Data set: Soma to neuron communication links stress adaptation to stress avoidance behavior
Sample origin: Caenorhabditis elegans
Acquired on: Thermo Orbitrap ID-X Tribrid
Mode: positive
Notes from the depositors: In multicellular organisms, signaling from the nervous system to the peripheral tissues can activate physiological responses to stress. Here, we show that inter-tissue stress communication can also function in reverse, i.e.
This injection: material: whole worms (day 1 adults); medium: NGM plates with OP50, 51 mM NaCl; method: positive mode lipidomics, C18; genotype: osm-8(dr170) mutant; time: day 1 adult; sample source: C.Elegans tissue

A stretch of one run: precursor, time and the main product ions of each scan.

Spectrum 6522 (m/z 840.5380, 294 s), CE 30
peak_list = [(184.0732,100),(185.0765,5),(657.4489,8),(840.5311,5)]

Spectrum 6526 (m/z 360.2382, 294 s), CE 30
peak_list = [(58.9353,33),(59.0605,45),(88.1120,100),(97.0650,43),(99.0451,41),(123.0808,45),(157.8626,32)]

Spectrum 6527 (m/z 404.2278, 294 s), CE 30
peak_list = [(59.0605,47),(88.1120,100),(109.1007,31),(158.7596,26),(218.4993,30)]

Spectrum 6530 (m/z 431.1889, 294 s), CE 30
peak_list = [(59.0604,100),(88.1121,38),(137.0568,32),(186.1374,28),(197.0798,29)]

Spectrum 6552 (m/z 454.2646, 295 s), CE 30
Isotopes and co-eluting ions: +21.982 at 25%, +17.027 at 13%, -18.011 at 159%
peak_list = [(69.1027,93),(71.0072,89),(88.1122,100),(95.2342,92),(160.6514,82)]

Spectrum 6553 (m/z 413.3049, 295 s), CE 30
peak_list = [(59.0603,23),(92.9545,6),(159.9551,6),(171.0053,17),(189.0146,27),(301.1412,100),(357.2361,8)]

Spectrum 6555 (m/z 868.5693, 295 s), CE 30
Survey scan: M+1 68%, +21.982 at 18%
peak_list = [(184.0732,100),(868.5576,6)]

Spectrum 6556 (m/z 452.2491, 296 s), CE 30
peak_list = [(59.0604,65),(89.0599,100),(115.8623,61),(444.1259,55)]

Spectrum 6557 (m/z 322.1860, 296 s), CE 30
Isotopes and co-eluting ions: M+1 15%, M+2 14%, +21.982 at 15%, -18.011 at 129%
peak_list = [(69.1490,84),(75.4682,89),(83.4092,92),(97.6394,100)]

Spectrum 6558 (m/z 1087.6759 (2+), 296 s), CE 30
peak_list = [(166.1585,14),(202.1073,11),(216.1225,68),(298.2008,21),(329.2080,7),(368.2567,6),(485.2838,6),(499.2993,12),(555.3475,8),(581.3833,10),(696.9315,9),(697.4344,8),(782.4835,6),(838.5165,7),(839.0247,11),(839.5324,6),(880.0641,10),(980.1154,6),(1087.6715,100),(1593.9849,8),(1876.1434,13),(1877.1661,12)]

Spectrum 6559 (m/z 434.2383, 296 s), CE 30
peak_list = [(59.0604,61),(88.1121,100),(99.0447,45),(150.9906,46),(184.0722,45)]

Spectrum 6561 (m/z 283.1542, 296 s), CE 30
peak_list = [(53.2964,50),(81.8010,45),(209.0784,100),(283.1508,91)]

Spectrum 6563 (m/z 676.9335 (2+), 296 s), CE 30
peak_list = [(160.2757,10),(166.1588,11),(184.0733,100),(296.7455,10),(344.2637,11),(658.9459,22),(659.4467,19),(1096.5326,11)]

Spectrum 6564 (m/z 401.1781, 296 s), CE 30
peak_list = [(59.0605,100),(88.1119,63),(107.9500,37),(313.9333,41)]

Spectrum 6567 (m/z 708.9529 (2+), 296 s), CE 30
peak_list = [(184.0733,100),(233.2748,61),(293.5431,61),(491.5959,63),(560.0017,66),(871.6343,60)]

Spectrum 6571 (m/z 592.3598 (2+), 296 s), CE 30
peak_list = [(123.1171,63),(166.1591,42),(170.5402,18),(216.1236,54),(258.1713,23),(278.6880,21),(284.1862,22),(284.6813,26),(325.7214,20),(366.7631,33),(400.9579,21),(467.3113,44),(485.2870,40),(567.3613,27),(574.3718,100),(574.8725,77),(575.3800,19),(592.3623,27),(647.2379,18),(701.5631,20),(982.5863,52),(983.5944,43)]

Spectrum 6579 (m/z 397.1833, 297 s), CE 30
peak_list = [(68.0400,85),(69.0698,96),(101.0615,81),(123.0419,100)]

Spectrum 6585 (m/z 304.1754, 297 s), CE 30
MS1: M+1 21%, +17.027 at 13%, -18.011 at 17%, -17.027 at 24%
peak_list = [(72.0378,100),(80.3370,84),(86.7892,90),(160.6241,87)]

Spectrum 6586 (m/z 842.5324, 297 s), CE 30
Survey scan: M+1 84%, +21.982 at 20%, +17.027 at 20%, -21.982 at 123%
peak_list = [(184.0732,100),(659.4670,4)]

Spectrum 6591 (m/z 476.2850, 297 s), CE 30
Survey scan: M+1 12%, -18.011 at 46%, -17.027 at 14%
peak_list = [(59.0602,77),(88.1120,100),(102.1276,84),(130.1496,67),(295.2397,66),(346.3938,73)]

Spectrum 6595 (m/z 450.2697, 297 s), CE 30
peak_list = [(59.0605,100),(60.0808,93),(76.0782,28),(88.1120,88),(97.0647,45),(131.9416,28),(309.9585,26),(341.3059,47),(415.3412,31)]

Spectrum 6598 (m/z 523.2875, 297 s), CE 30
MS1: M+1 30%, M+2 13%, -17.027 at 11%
peak_list = [(120.0573,100),(131.0702,69),(217.7467,65),(283.7448,64),(369.8141,64),(493.9574,70)]

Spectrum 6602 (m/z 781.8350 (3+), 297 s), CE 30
peak_list = [(166.1582,4),(184.0732,100),(184.1695,8),(202.1068,5),(216.1232,14),(681.1057,6),(748.4768,4),(781.8344,51),(1023.6472,5),(1315.5756,4)]

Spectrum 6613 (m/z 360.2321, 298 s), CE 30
peak_list = [(88.1116,4),(115.0762,3),(161.0078,2),(360.2324,100)]

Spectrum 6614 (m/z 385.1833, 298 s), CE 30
peak_list = [(88.1118,62),(89.9137,35),(97.0646,55),(109.0647,57),(123.0422,40),(184.0738,100)]

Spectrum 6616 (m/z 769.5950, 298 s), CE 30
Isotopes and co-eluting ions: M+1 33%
peak_list = [(184.0732,100),(273.8391,6),(379.3172,10),(413.2687,21),(415.3522,6)]

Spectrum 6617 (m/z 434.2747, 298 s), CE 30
peak_list = [(59.0602,41),(74.0965,39),(88.1120,100),(103.9619,32),(113.0587,36),(227.1017,38)]

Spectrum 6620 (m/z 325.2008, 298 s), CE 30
peak_list = [(82.0476,88),(169.0850,100),(180.8911,72)]

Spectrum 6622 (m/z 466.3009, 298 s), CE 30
peak_list = [(53.2211,87),(88.1120,95),(97.0647,100),(175.0885,92)]

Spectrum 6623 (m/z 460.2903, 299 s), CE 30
peak_list = [(69.0467,45),(88.1116,91),(102.1275,82),(119.0855,100),(143.9439,40),(158.1738,44)]

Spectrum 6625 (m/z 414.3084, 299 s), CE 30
peak_list = [(88.1122,99),(119.0854,100),(211.1894,32),(302.1459,96),(370.6843,34)]

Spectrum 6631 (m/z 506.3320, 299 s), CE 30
peak_list = [(88.1119,100),(97.0646,49),(98.8577,36),(109.1011,34),(121.0655,34)]

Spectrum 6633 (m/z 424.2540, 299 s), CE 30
peak_list = [(89.0594,100),(90.0272,73),(97.9066,83),(133.0861,100),(218.9387,81)]

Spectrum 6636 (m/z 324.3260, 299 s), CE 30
peak_list = [(51.8520,37),(68.0833,39),(148.2951,38),(297.9572,39),(324.3282,100)]

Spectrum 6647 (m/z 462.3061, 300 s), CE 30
peak_list = [(58.5719,31),(85.3251,35),(88.1121,100),(89.4308,33),(94.5209,33),(108.9641,27),(192.2870,36)]

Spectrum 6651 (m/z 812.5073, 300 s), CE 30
peak_list = [(86.0965,4),(184.0731,100)]

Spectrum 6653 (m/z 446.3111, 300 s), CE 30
peak_list = [(59.0605,70),(88.1119,100),(200.7929,48),(273.3157,41)]

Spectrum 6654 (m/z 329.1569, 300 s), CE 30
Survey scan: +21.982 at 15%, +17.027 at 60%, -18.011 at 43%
peak_list = [(59.0603,83),(81.7111,77),(255.1225,100)]

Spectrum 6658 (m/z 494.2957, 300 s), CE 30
peak_list = [(54.9377,53),(59.0604,66),(102.0913,100),(102.1276,73),(123.1168,86),(146.1908,50),(254.1160,52),(357.2548,54)]

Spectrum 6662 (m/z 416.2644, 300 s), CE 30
peak_list = [(59.0603,34),(88.1120,100),(109.8516,32),(119.0852,52),(130.8463,34),(133.0765,52),(245.7779,32),(319.9459,33)]

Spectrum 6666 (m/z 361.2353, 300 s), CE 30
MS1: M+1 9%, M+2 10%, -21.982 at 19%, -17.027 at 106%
peak_list = [(145.0580,7),(170.9972,8),(321.4312,8),(361.2350,100)]

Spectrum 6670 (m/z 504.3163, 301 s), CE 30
peak_list = [(59.5603,39),(81.1722,39),(88.1120,100),(102.1278,75),(171.7340,33),(185.5642,34)]

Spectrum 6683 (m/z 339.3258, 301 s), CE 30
peak_list = [(52.2392,69),(57.3272,76),(67.7551,79),(91.4572,79),(123.0412,100),(194.4590,77),(234.4911,83)]

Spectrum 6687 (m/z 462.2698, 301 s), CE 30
peak_list = [(88.1120,100),(97.0657,43),(99.0441,44),(329.8163,35),(402.1390,37)]

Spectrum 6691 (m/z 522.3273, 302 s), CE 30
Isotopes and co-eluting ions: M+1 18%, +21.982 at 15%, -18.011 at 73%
peak_list = [(59.6768,62),(71.1330,56),(88.1122,100),(123.0798,55),(166.6395,65),(185.7648,70),(218.0154,62),(253.4617,57)]

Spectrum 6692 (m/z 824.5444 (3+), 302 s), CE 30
peak_list = [(184.0732,100),(202.1078,6),(723.4791,6),(824.5397,17),(1002.1428,4),(1143.7281,8)]

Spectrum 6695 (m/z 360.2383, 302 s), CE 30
peak_list = [(88.1120,100),(95.0585,26),(97.0646,30)]

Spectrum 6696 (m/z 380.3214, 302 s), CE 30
peak_list = [(97.0649,100),(137.8354,68),(230.0175,89),(259.8735,72),(324.2659,71)]

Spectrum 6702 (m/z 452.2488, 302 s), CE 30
peak_list = [(55.1762,82),(73.1224,89),(74.1585,98),(74.9299,97),(105.6516,88),(180.8147,100),(223.3110,90),(238.4877,90),(290.3781,97),(314.0288,95)]

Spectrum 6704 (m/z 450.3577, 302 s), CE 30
peak_list = [(59.0604,53),(60.0807,94),(88.1120,100),(97.0649,53),(123.0809,30),(341.3087,35)]

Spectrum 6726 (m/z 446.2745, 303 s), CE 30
peak_list = [(74.0964,33),(88.1122,100),(117.8972,29),(422.9364,29)]

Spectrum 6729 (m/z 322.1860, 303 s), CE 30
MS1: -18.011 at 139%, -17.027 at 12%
peak_list = [(67.6670,90),(90.6780,96),(97.0643,100),(178.9708,100)]

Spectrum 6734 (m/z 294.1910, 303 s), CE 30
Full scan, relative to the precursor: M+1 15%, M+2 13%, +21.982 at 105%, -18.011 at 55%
peak_list = [(76.8110,100),(89.8728,95)]

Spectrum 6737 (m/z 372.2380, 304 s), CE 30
peak_list = [(52.8975,26),(88.1118,100),(100.9897,25),(106.8751,30),(111.0448,29),(129.0545,46),(270.3357,28),(318.8829,32)]

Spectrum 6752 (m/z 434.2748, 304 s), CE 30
peak_list = [(59.0602,56),(74.0964,100),(76.8989,54),(88.1121,90),(117.0752,53),(321.1950,58)]

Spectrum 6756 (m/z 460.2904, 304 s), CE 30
peak_list = [(59.0601,46),(88.1118,77),(102.1274,58),(110.1231,32),(119.0855,100),(123.1169,52),(146.9444,31),(183.7944,38),(254.9786,32)]

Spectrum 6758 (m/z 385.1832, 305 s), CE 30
peak_list = [(88.1120,100),(97.0646,74),(109.0648,70),(123.0416,52),(123.0797,48),(163.1087,45)]

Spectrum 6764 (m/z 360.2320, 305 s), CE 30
peak_list = [(67.2233,32),(85.3111,27),(88.1120,100),(89.6216,27),(89.6292,32),(98.0636,33),(201.3819,33),(360.2314,54)]

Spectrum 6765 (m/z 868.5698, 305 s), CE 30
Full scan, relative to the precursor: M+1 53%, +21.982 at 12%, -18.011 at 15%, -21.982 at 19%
peak_list = [(184.0732,100),(216.1232,4),(868.5627,6)]

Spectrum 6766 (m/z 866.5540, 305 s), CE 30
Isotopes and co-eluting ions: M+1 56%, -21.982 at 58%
peak_list = [(184.0524,4),(184.0732,100),(683.4696,10),(866.5507,9)]

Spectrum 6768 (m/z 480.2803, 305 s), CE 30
peak_list = [(67.9315,21),(88.1119,100),(109.1001,24),(241.3004,22),(308.3313,65),(326.3423,34),(336.9977,21)]

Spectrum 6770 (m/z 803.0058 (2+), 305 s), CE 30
peak_list = [(184.0522,4),(184.0733,100),(185.0758,14),(413.2641,21),(803.0002,5)]

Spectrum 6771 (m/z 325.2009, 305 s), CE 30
peak_list = [(61.4251,100)]
